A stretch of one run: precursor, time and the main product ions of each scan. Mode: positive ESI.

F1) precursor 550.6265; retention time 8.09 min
strong (>30%): 550.6260
weak (<5%): 547.3857 547.3318 299.3383 298.3365 296.3209

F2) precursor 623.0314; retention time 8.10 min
strong (>30%): 623.0299 540.0033 477.9836
medium (5-30%): 621.4175 620.4194 559.0147 558.0140 541.0063 539.9377 475.9965 455.9846 415.9679 413.9716 393.9666 353.9544 352.9348 351.9431 333.9388 331.9478 291.9265 269.9264
weak (<5%): 619.4507 478.9872 396.9413 329.9523 286.9239 272.9221 271.9270

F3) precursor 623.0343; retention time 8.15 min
strong (>30%): 623.0317 558.0085 540.0036 477.9860
medium (5-30%): 621.4207 620.4215 619.4435 541.0052 475.9879 455.9899 416.9471 415.9626 413.9723 411.9688 393.9587 391.9632 353.9446 351.9539 333.9385 331.9457
weak (<5%): 354.9416 311.9325 291.9335 289.9382 287.9424

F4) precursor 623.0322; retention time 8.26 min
strong (>30%): 623.0302 540.0027
medium (5-30%): 621.4166 558.0139 541.0143 477.9853 475.9941 456.9871 455.9845 415.9712 413.9758 393.9673 353.9486 351.9521 331.9490 289.9305 287.9347
weak (<5%): 333.9367 248.9684 99.9696

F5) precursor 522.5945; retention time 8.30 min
strong (>30%): 522.5952
weak (<5%): 520.2615 519.3812

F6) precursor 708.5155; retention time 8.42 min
strong (>30%): 664.4597 663.4530 608.3929 607.3903 552.3287 551.3289 495.2624
medium (5-30%): 665.4543 609.4070 553.3364 496.2692 439.2057
weak (<5%): 497.2597

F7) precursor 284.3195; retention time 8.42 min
strong (>30%): 284.3199
medium (5-30%): 240.2548 210.8666
weak (<5%): 142.1389 97.0749

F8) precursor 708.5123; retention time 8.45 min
strong (>30%): 663.4562 608.3959 607.3923 552.3329 551.3257 495.2633
medium (5-30%): 665.4616 664.4587 609.4020 553.3307 496.2625 439.1995
weak (<5%): 708.5219 706.5159 705.5216 666.4763 663.3359 563.2986 440.1969 383.1370

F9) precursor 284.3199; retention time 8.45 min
strong (>30%): 284.3202
medium (5-30%): 243.1188 240.2560 230.8609 116.9481

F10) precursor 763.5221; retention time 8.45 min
strong (>30%): 101.0460
medium (5-30%): 763.5249 761.6064 760.6081 498.3750

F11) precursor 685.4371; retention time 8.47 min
strong (>30%): 685.4372
weak (<5%): 685.5837

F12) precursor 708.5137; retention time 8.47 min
strong (>30%): 664.4570 663.4559 608.3965 607.3911 552.3320 551.3264 495.2636
medium (5-30%): 665.4649 609.3953 553.3304 496.2672 439.2047
weak (<5%): 708.5161 706.5361 705.5056 497.2755 495.2127 441.2165 440.2111

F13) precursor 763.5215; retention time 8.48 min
strong (>30%): 101.0454
medium (5-30%): 761.6146 760.6193 498.3793 102.0494
weak (<5%): 499.3762 103.1076

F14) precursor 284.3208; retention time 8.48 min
strong (>30%): 284.3199
medium (5-30%): 240.2580 192.8577
weak (<5%): 230.8811 222.8598 202.8482

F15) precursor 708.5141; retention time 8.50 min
strong (>30%): 664.4573 663.4550 608.3932 607.3907 552.3311 551.3271 495.2634
medium (5-30%): 665.4622 609.3953 553.3320 496.2664 439.1974
weak (<5%): 708.5086 497.2704 440.2021 383.1316

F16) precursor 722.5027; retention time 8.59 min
strong (>30%): 685.4389
medium (5-30%): 686.4398 607.3800 551.3206 495.2634
weak (<5%): 722.5083 719.5402 665.4598 621.4913 608.3987 599.4990 552.3307 460.3590

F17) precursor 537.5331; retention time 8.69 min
strong (>30%): 282.2683
medium (5-30%): 300.2958 299.2943 283.2697 281.2836
weak (<5%): 537.5270 534.3653 499.2735 366.1747 284.2738 264.2587 237.0958

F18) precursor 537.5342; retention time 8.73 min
strong (>30%): 282.2682
medium (5-30%): 299.2949 283.2722 281.2835
weak (<5%): 537.5295 300.2961

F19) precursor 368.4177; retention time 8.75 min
strong (>30%): 368.4178
medium (5-30%): 324.3160
weak (<5%): 309.1584

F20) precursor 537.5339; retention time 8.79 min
strong (>30%): 283.2687 282.2664
medium (5-30%): 535.3314 299.2959 281.2834 262.2385
weak (<5%): 477.3025 275.1162

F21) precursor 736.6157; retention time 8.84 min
strong (>30%): 736.6110 474.3747
medium (5-30%): 734.5861 734.5202 733.5477 499.3578 498.3742 475.3815 457.3816 456.3658 236.1381

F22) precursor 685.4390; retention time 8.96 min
strong (>30%): 685.4366
medium (5-30%): 683.4371 667.6461 666.6404 300.2753 282.2696 264.2577
weak (<5%): 683.6280 648.6310 359.0135 286.2610 268.2514 265.2458

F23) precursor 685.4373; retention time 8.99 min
strong (>30%): 685.4362
medium (5-30%): 667.6379 666.6420 648.6304 300.2755 282.2703 264.2578
weak (<5%): 683.6227 683.5693 683.4381 668.6469 649.6281 384.3697 283.2675 235.0758

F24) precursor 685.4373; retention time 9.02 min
strong (>30%): 685.4388
medium (5-30%): 668.6535 667.6442 666.6442 300.2821 282.2680 264.2560
weak (<5%): 683.6109 683.5632 683.4583 648.6348 297.1549 286.2641 283.2648 265.2431

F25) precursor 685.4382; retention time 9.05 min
strong (>30%): 685.4366 282.2683
medium (5-30%): 667.6417 666.6405 648.6373 300.2809 265.2426 264.2568 252.2533
weak (<5%): 682.3683 384.3813 301.2833 283.2715 270.2653 268.2489 250.2317

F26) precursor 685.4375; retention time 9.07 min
strong (>30%): 685.4347
medium (5-30%): 683.6345 683.4410 667.6447 666.6396 648.6390 300.2816 283.2766 282.2672 265.2413 264.2534
weak (<5%): 649.6350 286.2660 268.2507

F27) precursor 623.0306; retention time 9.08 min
strong (>30%): 623.0333 540.0046 477.9861
medium (5-30%): 621.4244 558.0133 541.0087 478.9820 475.9955 455.9812 415.9650 413.9646 395.9641 393.9654 333.9465
weak (<5%): 621.3345 620.4359 559.0262 351.9513 292.9186 269.9164 216.9069

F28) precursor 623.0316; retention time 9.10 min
strong (>30%): 623.0314 540.0044
medium (5-30%): 621.4166 620.9112 558.0186 541.0114 477.9845 475.9902 457.9740 455.9819 415.9755 413.9653 393.9658 351.9507 331.9474 289.9286 287.9406 269.9270
weak (<5%): 620.4060 559.0240 478.9840 416.9444 352.9291 329.9494 311.9392 285.9409

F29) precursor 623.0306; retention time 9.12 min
strong (>30%): 623.0322 540.0039 477.9883
medium (5-30%): 621.4193 558.0133 541.0070 475.9953 455.9824 416.9545 415.9648 413.9665 393.9676 351.9470 331.9422 289.9325 269.9283
weak (<5%): 620.9259 478.9749 373.9522 336.9398 287.9300

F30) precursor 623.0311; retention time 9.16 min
strong (>30%): 623.0308 540.0020
medium (5-30%): 621.4165 558.0168 541.0010 477.9851 475.9885 455.9834 415.9689 413.9742 393.9627 351.9550 331.9427
weak (<5%): 620.4422 478.9787 457.9784 353.9477 329.9521 125.9705

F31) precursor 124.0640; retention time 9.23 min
strong (>30%): 124.0640
medium (5-30%): 107.0358 106.0405 83.0346
weak (<5%): 122.0771 121.0632 120.0564 109.0551 95.0247 67.0144

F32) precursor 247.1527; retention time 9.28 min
strong (>30%): 124.0640
medium (5-30%): 165.0938 148.0670 125.0672 107.0360
weak (<5%): 149.0672 135.9485 83.0331

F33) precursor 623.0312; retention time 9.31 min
strong (>30%): 623.0311 558.0126 540.0038 477.9861
medium (5-30%): 541.0034 475.9902 455.9840 415.9664 413.9708 393.9655 331.9444
weak (<5%): 478.9826 351.9533 333.9392 289.9324

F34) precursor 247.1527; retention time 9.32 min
strong (>30%): 124.0645
medium (5-30%): 165.0950 149.0721 148.0660 145.9449 135.9498 107.0362
weak (<5%): 180.8944 149.9422 125.0680 117.9360 113.9170

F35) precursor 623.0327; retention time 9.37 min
strong (>30%): 623.0311 540.0044
medium (5-30%): 558.0167 541.0096 477.9880 475.9904 455.9831 415.9659 413.9696 393.9655 351.9527 331.9446 289.9319
weak (<5%): 353.9487

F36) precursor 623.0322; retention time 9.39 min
strong (>30%): 623.0319 540.0034
medium (5-30%): 558.0145 541.0096 477.9848 475.9877 455.9837 415.9677 413.9708 393.9631 351.9544 331.9445
weak (<5%): 559.0161 478.9887 353.9463 289.9322

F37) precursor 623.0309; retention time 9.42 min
strong (>30%): 623.0320 540.0042
medium (5-30%): 558.0144 541.0066 477.9863 475.9903 455.9821 415.9673 413.9709 393.9636 351.9514 331.9438
weak (<5%): 457.9819 289.9320

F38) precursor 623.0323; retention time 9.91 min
strong (>30%): 623.0323 540.0045 477.9846
medium (5-30%): 558.0154 541.0082 475.9898 457.9807 455.9830 415.9679 413.9706 393.9647 351.9517 331.9446
weak (<5%): 559.0183 478.9839 353.9502 333.9410 291.9290 290.9163 289.9331

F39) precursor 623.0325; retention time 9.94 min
strong (>30%): 623.0322 540.0042 477.9851
medium (5-30%): 558.0164 541.0082 475.9898 455.9826 415.9697 413.9709 393.9646 351.9524 331.9446 289.9316
weak (<5%): 478.9837 457.9794 291.9279

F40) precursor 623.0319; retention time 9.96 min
strong (>30%): 623.0318 540.0044 477.9864
medium (5-30%): 558.0157 541.0063 475.9881 455.9833 415.9672 413.9714 393.9630 351.9541 331.9450
weak (<5%): 395.9605 353.9456 290.9158 289.9329 125.9685

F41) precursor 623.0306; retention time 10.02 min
strong (>30%): 623.0308 540.0031 477.9844
medium (5-30%): 558.0141 541.0036 475.9898 457.9749 455.9822 415.9672 413.9708 393.9622 351.9503 331.9451
weak (<5%): 353.9476 289.9330

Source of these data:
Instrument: impact HD
Run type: blank
Data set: Mount Pisgah Mushrooms 2019 Samples
